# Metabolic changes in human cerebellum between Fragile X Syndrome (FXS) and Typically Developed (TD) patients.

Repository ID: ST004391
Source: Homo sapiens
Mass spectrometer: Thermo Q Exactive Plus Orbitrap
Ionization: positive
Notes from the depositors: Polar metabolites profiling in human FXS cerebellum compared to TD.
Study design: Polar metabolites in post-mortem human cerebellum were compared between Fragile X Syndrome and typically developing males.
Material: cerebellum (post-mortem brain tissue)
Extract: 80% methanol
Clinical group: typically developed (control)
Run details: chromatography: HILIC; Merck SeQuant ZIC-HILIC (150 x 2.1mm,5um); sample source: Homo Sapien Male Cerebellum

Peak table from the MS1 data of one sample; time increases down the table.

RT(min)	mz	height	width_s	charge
6.99	212.106	8.4e4	9	-
6.99	330.141	6.0e4	9	-
6.99	116.962	5.2e4	60	-
6.99	364.171	3.9e4	10	-
6.99	122.086	3.7e4	12	-
6.99	182.104	3.4e4	57	-
6.99	132.089	2.5e4	16	-
6.99	171.157	2.4e4	10	-
6.99	96.064	2.1e4	16	-
7.02	218.114	1.4e5	16	-
7.02	177.087	1.3e5	28	-
7.02	230.113	1.1e5	16	-
7.02	285.083	8.9e4	10	-
7.02	143.082	4.8e4	25	-
7.02	159.990	3.3e4	15	-
7.02	73.077	2.8e4	17	-
7.02	200.165	2.2e4	10	-
7.02	164.092	2.1e4	9	-
7.04	161.092	1.2e5	10	-
7.04	224.128	1.1e5	191	-
7.04	212.084	1.0e5	28	-
7.04	144.066	7.1e4	15	-
7.04	138.055	7.0e4	33	-
7.04	270.169	7.0e4	23	-
7.04	222.962	4.3e4	31	-
7.04	159.987	3.7e4	42	-
7.04	176.092	3.6e4	20	-
7.04	399.250	3.6e4	60	-
7.04	212.110	3.5e4	12	-
7.04	113.104	3.2e4	12	-
7.04	308.007	2.8e4	7	-
7.04	201.087	2.3e4	6	-
7.04	336.311	2.0e4	23	-
7.04	468.389	2.0e4	16	-
7.06	204.087	1.8e5	19	-
7.06	198.017	1.3e5	133	-
7.06	186.076	6.5e4	22	-
7.06	279.101	4.9e4	74	-
7.06	267.155	3.8e4	25	-
7.06	115.087	3.4e4	60	-
7.06	97.040	2.7e4	44	-
7.06	154.912	2.6e4	16	-
7.09	160.984	1.1e5	42	-
7.09	162.090	8.1e4	12	-
7.09	201.123	6.0e4	12	-
7.09	371.113	4.4e4	9	-
7.09	244.191	4.2e4	50	-
7.09	248.931	3.1e4	19	-
7.09	136.087	2.9e4	16	-
7.11	128.954	1.4e5	31	-
7.11	117.960	1.1e5	41	-
7.11	144.927	9.8e4	32	-
7.11	256.916	6.0e4	23	-
7.11	252.144	4.4e4	69	-
7.11	180.159	4.2e4	26	-
7.11	265.104	3.7e4	32	-
7.11	112.076	3.7e4	58	-
7.11	140.126	3.3e4	54	-
7.11	610.184	3.3e4	63	-
7.11	212.165	2.6e4	19	-
7.11	256.175	2.4e4	15	-
7.14	123.041	2.1e5	48	1
7.14	162.907	6.1e4	130	-
7.14	169.134	4.6e4	42	-
7.14	206.067	3.6e4	42	-
7.14	78.956	3.5e4	25	-
7.14	278.898	3.4e4	25	-
7.14	200.128	3.3e4	54	-
7.14	153.102	2.9e4	34	-
7.14	212.033	2.8e4	26	-
7.14	198.112	2.7e4	13	-
7.14	230.175	2.5e4	17	-
7.16	217.155	1.2e5	12	-
7.16	101.108	1.2e5	96	-
7.16	248.124	1.1e5	20	-
7.16	207.098	6.8e4	26	-
7.16	215.094	6.4e4	93	-
7.16	183.160	6.1e4	58	-
7.16	234.650	5.4e4	12	-
7.16	129.055	4.8e4	63	-
7.16	340.267	4.5e4	61	-
7.16	114.980	4.0e4	34	-
7.16	231.134	3.9e4	15	-
7.16	239.106	3.8e4	61	-
7.16	157.984	3.7e4	53	-
7.16	89.060	3.6e4	121	-
7.16	709.516	3.1e4	38	-
7.16	221.074	3.1e4	54	-
7.16	124.076	2.8e4	17	-
7.16	300.906	2.5e4	15	-
7.16	284.135	2.3e4	19	-
7.19	103.039	1.0e5	10	-
7.19	144.102	7.6e4	15	-
7.19	200.013	7.2e4	90	-
7.19	309.041	5.6e4	28	-
7.19	124.087	5.3e4	22	-
7.19	228.196	5.3e4	162	-
7.19	274.274	4.5e4	63	-
7.19	172.112	4.2e4	29	-
7.19	250.927	4.1e4	41	-
7.19	140.107	3.4e4	42	-
7.19	287.081	3.1e4	28	-
7.19	133.101	3.0e4	13	-
7.19	182.009	2.8e4	39	-
7.19	85.029	2.7e4	9	-
7.19	369.428	2.5e4	19	-
7.19	143.118	2.5e4	35	-
7.19	278.248	2.1e4	20	-
7.21	131.118	1.7e5	207	-
7.21	162.098	9.2e4	13	-
7.21	157.994	8.9e4	41	-
7.21	180.102	7.0e4	34	-
7.21	194.103	3.6e4	32	-
7.21	178.107	3.6e4	26	-
7.21	208.133	3.4e4	22	-
7.21	149.060	2.9e4	57	-
7.21	79.042	2.8e4	23	-
7.23	385.129	2.5e5	15	1
7.23	186.160	4.0e4	48	-
7.23	796.541	3.1e4	51	-
7.23	115.095	3.1e4	22	-
7.23	392.287	3.1e4	28	-
7.23	134.118	2.2e4	35	-
7.26	175.108	1.7e5	12	-
7.26	274.187	1.4e5	13	-
7.26	190.050	3.1e4	41	-
7.26	171.100	3.1e4	32	-
7.26	203.053	2.9e4	13	-
7.26	137.946	2.9e4	12	-
7.26	129.139	1.8e4	13	-
7.28	166.053	2.4e5	13	-
7.28	277.089	6.7e4	10	-
7.28	201.976	4.5e4	29	-
7.28	145.097	4.3e4	22	-
7.28	398.265	4.2e4	60	-
7.28	384.179	3.6e4	12	-
7.28	242.043	3.4e4	10	-
7.28	680.479	3.4e4	45	-
7.28	98.072	3.3e4	55	-
7.28	184.889	3.2e4	23	-
7.28	156.007	3.1e4	16	-
7.28	224.958	2.8e4	10	-
7.28	334.172	2.8e4	31	-
7.28	202.144	2.8e4	25	-
7.28	89.073	2.4e4	35	-
7.28	419.097	2.4e4	38	-
7.28	137.025	2.1e4	18	-
7.31	243.109	6.2e4	20	-
7.31	122.077	4.3e4	51	-
7.31	99.056	4.1e4	53	-
7.31	160.901	3.7e4	34	-
7.31	136.112	3.3e4	47	-
7.31	125.082	2.7e4	13	-
7.31	270.148	2.6e4	12	-
7.31	200.863	2.1e4	7	-
7.33	219.027	3.8e4	20	-
7.33	258.279	3.1e4	35	-
7.33	132.150	2.2e4	23	-
7.33	139.075	2.0e4	15	-
7.36	279.119	4.6e4	16	-
7.36	154.087	3.3e4	57	-
7.36	125.107	3.2e4	34	-
7.36	307.948	2.6e4	15	-
7.36	124.112	2.5e4	32	-
7.36	261.995	2.3e4	18	-
7.36	139.087	2.2e4	19	-
7.36	141.102	1.9e4	19	-
7.38	128.144	2.7e4	15	-
7.38	152.107	2.6e4	16	-
7.38	164.092	2.5e4	34	-
7.38	150.092	2.4e4	9	-
7.40	246.181	8.2e4	12	-
7.40	212.105	7.3e4	15	-
7.40	218.973	6.8e4	13	-
7.40	260.000	6.3e4	18	-
7.40	173.021	4.0e4	7	-
7.40	75.056	2.4e4	22	-
7.40	223.119	1.9e4	9	-
7.43	269.040	1.7e5	12	-
7.43	292.116	9.8e4	13	-
7.43	186.185	3.6e4	31	-
7.43	285.014	3.2e4	9	-
7.43	220.969	3.0e4	18	-
7.43	168.123	2.4e4	22	-
7.45	98.985	6.5e4	13	-
7.45	291.022	5.5e4	9	-
7.45	306.996	2.4e4	7	-
7.45	424.363	2.3e4	26	-
7.45	182.191	2.0e4	16	-
7.48	666.132	1.3e5	15	1
7.48	267.174	5.6e4	57	-
7.48	122.027	3.4e4	16	-
7.48	258.170	2.3e4	9	-
7.50	257.153	2.2e5	53	-
7.50	276.144	1.3e5	10	-
7.50	300.165	6.3e4	9	-
7.50	265.085	4.7e4	12	-
7.50	96.922	3.3e4	13	-
7.50	221.042	3.1e4	15	-
7.50	299.171	3.0e4	12	-
7.50	276.051	2.9e4	10	-
7.50	218.978	2.7e4	13	-
7.50	256.263	1.9e4	10	-
7.50	370.233	1.8e4	15	-
7.53	147.076	5.9e4	19	-
7.53	134.081	4.3e4	13	-
7.53	684.202	3.9e4	54	-
7.53	142.086	3.6e4	58	-
7.53	274.982	3.6e4	12	-
7.53	292.036	2.9e4	15	-
7.53	429.207	2.8e4	7	-
7.53	212.078	2.8e4	13	-
7.53	87.056	2.4e4	19	-
7.53	380.337	2.3e4	16	-
7.53	195.088	2.3e4	22	-
7.53	350.327	1.9e4	12	-
7.53	666.468	1.9e4	12	-
7.55	174.957	1.8e5	16	-
7.55	214.099	1.1e5	157	-
7.55	262.074	7.8e4	9	-
7.55	203.139	5.4e4	12	-
7.55	708.513	5.0e4	57	-
7.55	175.955	4.5e4	15	-
7.55	124.087	4.1e4	29	-
7.55	219.976	3.9e4	12	-
7.55	403.132	3.9e4	9	-
7.55	127.100	3.6e4	10	-
7.55	192.958	3.4e4	9	-
7.55	82.945	3.1e4	13	-
7.55	218.102	3.0e4	7	-
7.55	105.045	2.8e4	22	-
7.55	136.087	2.5e4	26	-
7.55	242.175	2.3e4	28	-
7.55	87.045	2.2e4	41	-
7.55	192.138	2.1e4	18	-
7.55	115.095	2.0e4	12	-
7.57	212.085	9.2e4	41	-
7.57	212.087	9.0e4	26	-
7.57	217.979	8.4e4	18	-
7.57	213.094	7.8e4	155	-
7.57	80.948	6.3e4	16	-
7.57	150.113	3.9e4	34	-
7.57	133.101	3.1e4	18	-
7.57	381.150	3.0e4	29	-
7.57	270.120	2.9e4	19	-
7.57	228.123	2.7e4	34	-
7.57	561.474	2.6e4	32	-
7.57	304.096	2.5e4	6	-
7.57	220.170	2.1e4	10	-
7.57	255.195	2.0e4	12	-
7.57	138.049	2.0e4	10	-
7.60	215.983	1.5e5	19	-
7.60	216.981	8.0e4	16	-
7.60	91.123	4.7e4	10	-
7.60	178.949	3.7e4	18	-
7.60	392.287	3.5e4	22	-
7.60	236.113	3.2e4	6	-
7.60	206.083	3.0e4	37	-
7.60	285.200	2.9e4	57	-
7.60	231.134	2.9e4	12	-
7.60	230.186	2.4e4	13	-
7.60	138.091	2.1e4	22	-
7.62	176.953	7.3e4	16	-
7.62	212.064	2.9e4	6	-
7.62	192.087	2.5e4	9	-
7.62	209.154	2.5e4	15	-
7.62	177.952	2.3e4	7	-
7.62	276.978	2.0e4	10	-
7.65	233.063	1.9e5	19	-
7.65	248.113	9.5e4	9	-
7.65	176.128	6.3e4	13	-
7.65	128.107	4.0e4	63	-
7.65	249.037	3.2e4	16	-
7.65	176.144	2.4e4	22	-
7.65	159.157	2.4e4	26	-
7.65	168.102	2.2e4	26	-
7.65	73.077	1.9e4	23	-
7.67	163.071	9.0e4	18	-
7.67	275.135	3.8e4	18	-
7.67	241.129	3.6e4	10	-
7.67	199.133	1.9e4	9	-
7.70	144.928	9.3e4	10	-
7.70	337.160	6.1e4	12	-
7.70	155.118	2.9e4	37	-
7.70	346.124	2.7e4	9	-
7.70	759.221	2.6e4	18	-
7.70	330.059	2.6e4	7	-
7.70	200.165	2.5e4	16	-
7.70	100.040	2.0e4	9	-
7.72	128.954	8.3e4	9	-
7.72	141.113	6.3e4	60	-
7.72	314.084	4.8e4	10	-
7.72	208.170	3.8e4	58	-
7.72	201.976	2.9e4	9	-
7.72	297.242	2.9e4	54	-
7.72	250.927	2.9e4	13	-
7.72	114.980	2.5e4	12	-
7.72	160.901	2.3e4	7	-
7.72	142.098	2.2e4	10	-
7.72	226.180	1.7e4	25	-
7.75	116.107	1.0e5	64	-
7.75	230.113	6.6e4	15	-
7.75	213.085	4.7e4	9	-
7.75	158.118	3.2e4	37	-
7.75	317.193	2.8e4	7	-
7.75	162.983	2.5e4	7	-
7.75	141.091	1.9e4	16	-
7.77	106.087	2.3e5	19	-
7.77	144.982	1.8e5	17	-
7.77	233.113	1.4e5	10	-
7.77	351.158	7.7e4	13	-
7.77	212.105	7.5e4	9	-
7.77	234.108	6.3e4	25	-
7.77	204.098	5.2e4	19	-
7.77	174.076	5.1e4	10	-
7.77	128.071	4.8e4	16	-
7.77	110.060	3.2e4	124	-
7.77	256.916	2.9e4	9	-
7.77	125.082	2.8e4	16	-
7.77	89.073	2.3e4	16	-
7.77	171.157	2.2e4	25	-
7.79	274.092	2.1e5	16	1
7.79	263.074	2.0e5	13	-
7.79	279.048	1.1e5	9	-
7.79	365.105	8.8e4	12	-
7.79	238.994	6.4e4	9	-
7.79	354.077	4.1e4	7	-
7.79	576.193	3.9e4	6	-
7.79	177.087	3.7e4	9	-
7.79	140.996	3.4e4	9	-
7.79	180.159	3.0e4	34	-
7.79	171.100	2.7e4	7	-
7.79	308.279	2.3e4	28	-
7.79	287.081	1.8e4	10	-
7.82	332.095	1.8e5	10	-
7.82	292.103	1.5e5	10	-
7.82	445.165	1.0e5	7	-
7.82	180.003	1.0e5	7	-
7.82	247.129	9.7e4	10	-
7.82	355.171	6.3e4	10	-
7.82	146.165	5.4e4	9	-
7.82	162.076	4.8e4	9	-
7.82	72.045	3.9e4	95	-
7.82	364.121	2.7e4	9	-
7.84	114.092	2.5e5	22	-
7.84	216.008	2.2e5	9	-
7.84	141.983	1.2e5	12	-
7.84	172.986	8.7e4	7	-
7.84	203.139	8.6e4	6	-
7.84	414.102	7.5e4	6	-
7.87	114.111	2.5e5	22	-
7.87	251.017	1.0e5	7	-
7.87	206.991	8.8e4	6	-
7.89	118.123	2.3e5	156	-
8.01	97.027	2.1e5	14	-
8.11	344.168	2.6e5	4	-
8.18	123.055	2.6e5	6	-
8.18	340.153	2.1e5	7	-
8.18	191.040	1.8e5	9	-
8.18	217.130	1.5e5	7	-
8.18	349.065	1.2e5	7	-
8.18	190.986	9.3e4	9	-
8.20	152.032	2.6e5	13	-
8.20	133.060	1.9e5	7	-
8.20	246.018	1.7e5	12	-
8.20	130.041	1.7e5	12	-
8.20	249.144	1.2e5	10	-
8.20	315.127	1.1e5	7	-
8.20	245.020	6.2e4	12	-
8.23	204.087	2.7e5	12	-
8.23	328.011	2.4e5	13	-
8.23	144.066	2.4e5	12	-
8.23	118.123	2.2e5	45	-
8.23	200.033	1.1e5	12	-
8.23	419.087	1.0e5	7	-
8.23	316.055	1.0e5	14	-
8.23	187.030	8.2e4	13	-
8.23	214.971	7.2e4	26	-
8.23	107.061	4.5e4	12	-
8.25	358.164	2.6e5	13	-
8.25	293.145	2.5e5	12	-
8.25	330.006	1.4e5	12	-
8.25	147.134	1.2e5	14	-
8.25	110.027	1.1e5	12	-
8.25	127.020	9.5e4	10	-
8.25	143.154	7.0e4	16	-
8.25	349.992	6.6e4	16	-
8.25	367.150	6.5e4	7	-
8.25	112.040	6.0e4	12	-
8.25	178.123	5.8e4	12	-
8.25	241.180	5.3e4	46	-
8.25	274.274	4.6e4	84	-
8.27	522.120	2.0e5	10	-
8.27	147.065	1.3e5	10	-
8.27	147.018	1.2e5	14	-
8.27	189.123	8.8e4	13	-
8.27	85.029	8.7e4	12	-
8.27	544.102	8.2e4	12	-
8.27	560.470	7.0e4	70	-
8.27	99.056	5.2e4	33	-
